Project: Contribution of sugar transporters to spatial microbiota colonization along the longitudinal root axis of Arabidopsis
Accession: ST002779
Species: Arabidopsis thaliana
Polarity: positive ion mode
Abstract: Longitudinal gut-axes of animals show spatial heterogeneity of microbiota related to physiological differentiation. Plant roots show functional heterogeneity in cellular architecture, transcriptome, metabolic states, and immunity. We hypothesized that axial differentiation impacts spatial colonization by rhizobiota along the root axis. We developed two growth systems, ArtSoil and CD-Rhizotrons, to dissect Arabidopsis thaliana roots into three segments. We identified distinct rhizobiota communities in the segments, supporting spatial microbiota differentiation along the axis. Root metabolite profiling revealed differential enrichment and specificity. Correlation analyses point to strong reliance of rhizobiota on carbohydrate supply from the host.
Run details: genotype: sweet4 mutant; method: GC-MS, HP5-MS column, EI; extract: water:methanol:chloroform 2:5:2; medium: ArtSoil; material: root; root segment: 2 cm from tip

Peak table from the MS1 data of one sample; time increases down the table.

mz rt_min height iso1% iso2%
118.0 7.93 5.9e3 - -
143.0 7.93 3.7e3 - -
83.1 7.93 3.6e3 - -
198.0 7.93 2.6e3 - -
215.1 7.93 8.5e3 21 -
132.0 7.93 6.1e3 - -
119.0 7.93 1.9e3 - -
117.0 7.96 1.1e4 - -
369.1 7.96 5.9e3 - -
370.1 7.96 2.8e3 - -
265.0 7.96 1.8e3 - -
156.0 7.98 7.2e3 - -
71.1 7.98 1.0e4 - -
85.1 7.98 8.2e3 - -
70.0 7.98 5.2e3 - -
141.1 7.98 3.8e3 - -
99.0 7.98 3.2e3 - -
86.0 7.98 2.5e3 - -
84.0 7.98 2.3e3 - -
140.1 7.98 1.8e3 - -
128.0 7.99 1.9e3 - -
100.0 7.99 4.8e3 - -
101.0 7.99 2.2e3 - -
170.0 8.03 2.5e3 - -
169.0 8.03 1.1e4 - -
193.0 8.03 5.1e3 20 8
133.0 8.04 9.9e3 - -
105.0 8.04 4.7e3 - -
87.0 8.04 2.6e3 - -
169.0 8.08 1.2e4 15 8
97.0 8.08 2.3e3 - -
227.1 8.09 7.1e3 22 10
217.0 8.09 2.7e3 21 13
243.0 8.10 2.1e3 16 -
255.0 8.10 8.2e3 17 10
270.0 8.10 4.0e3 22 9
111.0 8.12 2.2e3 - -
180.0 8.15 5.3e3 12 -
379.1 8.15 3.3e3 24 -
322.0 8.15 2.4e3 - -
207.0 8.16 8.0e3 - -
207.9 8.16 2.1e3 - -
370.1 8.16 8.0e3 - -
265.0 8.16 5.5e3 - -
371.1 8.16 4.8e3 29 10
249.0 8.16 3.2e3 24 -
266.9 8.16 1.8e3 - -
66.0 8.18 1.5e4 - -
114.0 8.18 3.3e3 - -
116.0 8.18 2.6e3 - -
146.1 8.18 1.8e4 - -
100.0 8.18 1.1e4 - -
87.0 8.18 1.0e4 - -
132.0 8.18 8.2e3 - -
186.0 8.18 7.1e3 - -
204.1 8.18 6.1e3 23 12
157.0 8.18 3.5e3 - -
64.0 8.18 3.4e3 - -
101.0 8.18 3.0e3 - -
87.9 8.18 2.2e3 - -
187.0 8.18 1.9e3 - -
74.1 8.19 1.2e4 - -
133.0 8.19 6.5e3 - -
86.0 8.19 3.3e3 - -
155.0 8.19 3.2e3 - -
174.1 8.19 1.3e4 - -
186.1 8.19 6.3e3 - -
209.0 8.21 2.8e3 - -
96.0 8.21 1.9e3 - -
221.0 8.22 2.2e3 26 13
144.0 8.25 2.9e3 - -
248.0 8.26 2.9e3 20 15
61.0 8.27 2.4e3 - -
106.0 8.27 1.2e4 - -
101.0 8.27 8.3e3 - -
88.0 8.27 3.6e3 - -
145.0 8.27 3.4e3 - -
104.0 8.27 2.1e3 - -
103.0 8.28 1.2e4 - -
191.1 8.28 6.4e3 20 -
89.0 8.28 3.8e3 - -
95.0 8.28 2.5e3 - -
235.1 8.28 1.9e3 - -
100.0 8.28 5.4e3 - -
205.0 8.28 2.2e3 - -
84.1 8.29 3.1e3 - -
141.1 8.29 2.7e3 - -
98.0 8.32 2.2e3 - -
194.0 8.32 4.8e3 - -
228.0 8.32 4.3e3 - -
181.0 8.32 3.0e3 16 -
227.0 8.33 7.3e3 - -
229.0 8.33 3.2e3 17 -
254.0 8.33 2.7e3 - -
241.0 8.33 1.5e4 - -
211.0 8.33 8.7e3 16 12
242.1 8.33 6.8e3 - -
225.0 8.33 5.1e3 - -
243.0 8.33 3.3e3 28 10
195.0 8.33 2.5e3 23 23
256.0 8.33 2.5e3 22 -
351.1 8.33 2.0e3 18 -
146.0 8.33 2.1e3 - -
113.0 8.35 3.8e3 - -
144.0 8.36 2.2e3 - -
217.0 8.37 3.5e3 - -
140.1 8.39 2.3e3 - -
104.0 8.42 2.0e3 - -
91.1 8.42 1.7e4 13 -
65.0 8.42 1.3e4 - -
80.0 8.42 1.1e4 - -
119.1 8.42 9.0e3 15 -
105.0 8.42 8.8e3 - -
128.0 8.42 6.4e3 - -
159.1 8.42 6.1e3 - -
64.0 8.42 5.8e3 - -
160.1 8.42 2.3e3 - -
115.0 8.42 1.1e4 - -
145.1 8.42 4.4e3 - -
143.0 8.42 1.9e3 - -
116.0 8.44 1.6e4 - -
100.0 8.44 2.8e3 - -
219.0 8.44 2.0e3 26 -
113.1 8.45 3.7e3 - -
146.0 8.45 3.2e3 - -
144.0 8.45 3.2e3 - -
71.1 8.45 1.6e4 - -
99.1 8.45 5.8e3 - -
141.1 8.45 4.7e3 - -
84.1 8.46 5.3e3 - -
70.1 8.46 4.8e3 - -
155.1 8.46 3.5e3 - -
97.0 8.46 2.4e3 - -
66.9 8.46 2.5e3 - -
129.0 8.46 6.9e3 - -
145.0 8.46 3.5e3 - -
157.0 8.46 2.1e3 - -
228.1 8.48 7.7e3 - -
229.0 8.48 2.3e3 - -
98.1 8.49 2.9e3 - -
125.1 8.49 2.6e3 - -
211.1 8.50 2.5e3 - -
171.1 8.50 4.4e3 20 -
186.0 8.52 6.2e3 13 -
103.0 8.52 5.2e3 - -
82.0 8.52 2.2e3 - -
88.0 8.57 2.2e3 - -
188.1 8.57 2.2e3 - -
116.0 8.57 1.8e3 - -
133.0 8.57 1.2e4 - -
262.1 8.57 8.1e3 30 16
114.0 8.57 4.5e3 - -
172.0 8.57 4.1e3 - -
87.0 8.57 4.1e3 - -
158.0 8.57 1.9e3 - -
128.0 8.58 2.7e3 - -
189.0 8.58 2.3e3 - -
144.0 8.58 2.1e3 - -
259.0 8.58 4.7e3 22 11
180.0 8.58 2.7e3 - -
84.1 8.64 8.4e3 - -
99.1 8.64 8.3e3 - -
155.1 8.64 6.0e3 - -
128.0 8.64 5.9e3 - -
83.0 8.64 3.4e3 - -
82.0 8.64 2.0e3 - -
173.1 8.64 6.3e3 - -
156.1 8.64 5.3e3 - -
112.0 8.64 3.1e3 - -
98.0 8.64 2.8e3 - -
204.1 8.65 1.3e4 - -
129.0 8.65 1.1e4 - -
219.1 8.65 9.2e3 - -
217.1 8.65 5.6e3 - -
220.1 8.65 3.8e3 - -
293.1 8.65 3.7e3 33 -
97.0 8.65 2.7e3 - -
87.0 8.65 1.8e4 - -
203.0 8.65 1.2e4 - -
70.0 8.65 1.0e4 - -
126.0 8.65 9.2e3 - -
373.1 8.65 8.0e3 35 22
101.0 8.65 7.3e3 - -
89.8 8.65 6.9e3 - -
106.0 8.65 6.1e3 - -
92.0 8.65 1.8e3 - -
61.0 8.66 1.8e4 8 16
178.0 8.66 1.8e4 - -
107.0 8.66 1.7e4 12 24
89.0 8.66 1.5e4 - -
116.0 8.66 1.4e4 - -
104.0 8.66 1.3e4 - -
175.0 8.66 1.1e4 - -
113.1 8.66 8.7e3 - -
287.0 8.66 8.2e3 15 8
102.0 8.66 7.6e3 - -
90.9 8.66 7.3e3 - -
143.0 8.66 3.6e3 - -
88.0 8.66 3.4e3 - -
96.0 8.66 3.3e3 - -
